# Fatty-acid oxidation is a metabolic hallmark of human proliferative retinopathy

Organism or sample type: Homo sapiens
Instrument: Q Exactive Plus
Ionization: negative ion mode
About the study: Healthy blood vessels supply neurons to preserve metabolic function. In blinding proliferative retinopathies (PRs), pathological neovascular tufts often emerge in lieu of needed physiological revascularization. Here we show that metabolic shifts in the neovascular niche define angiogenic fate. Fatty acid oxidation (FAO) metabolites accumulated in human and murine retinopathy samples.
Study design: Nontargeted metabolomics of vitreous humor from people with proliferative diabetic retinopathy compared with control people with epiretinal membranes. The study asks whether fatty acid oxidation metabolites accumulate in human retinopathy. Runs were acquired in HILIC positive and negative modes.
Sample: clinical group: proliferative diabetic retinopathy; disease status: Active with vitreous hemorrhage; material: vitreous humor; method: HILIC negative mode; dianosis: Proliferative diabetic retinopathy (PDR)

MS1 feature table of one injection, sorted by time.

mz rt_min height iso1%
212.054 3.85 3.3e5 -
253.021 3.85 2.0e5 -
216.057 3.85 2.0e5 -
340.051 3.85 2.0e5 -
218.006 3.85 1.8e5 -
551.359 3.85 1.7e5 -
246.044 3.85 1.7e5 -
209.073 3.85 1.6e5 -
485.024 3.85 1.5e5 -
482.302 3.85 2.3e5 -
486.315 3.85 2.2e5 -
414.255 3.85 1.9e5 -
248.997 3.85 1.6e5 -
130.051 3.86 9.4e5 -
214.079 3.86 1.9e5 -
74.025 3.86 3.2e5 -
162.920 3.86 2.4e5 -
350.045 3.87 3.8e5 -
495.304 3.87 1.6e5 -
673.377 3.87 1.4e5 -
523.328 3.87 1.3e5 -
116.972 3.87 1.0e6 -
381.010 3.87 3.9e5 -
268.042 3.87 3.8e5 -
177.023 3.87 3.0e5 -
493.318 3.87 2.0e5 -
246.981 3.87 1.9e5 -
709.354 3.87 1.6e5 -
78.919 3.88 1.6e6 -
290.024 3.88 1.4e5 -
432.048 3.88 3.0e5 -
514.050 3.88 1.6e5 -
187.042 3.88 1.6e5 -
321.018 3.88 1.4e5 -
499.040 3.89 7.6e5 14
212.065 3.89 3.4e5 -
266.076 3.89 2.5e5 -
160.922 3.89 2.2e5 -
663.048 3.89 1.8e5 -
190.994 3.89 1.8e5 -
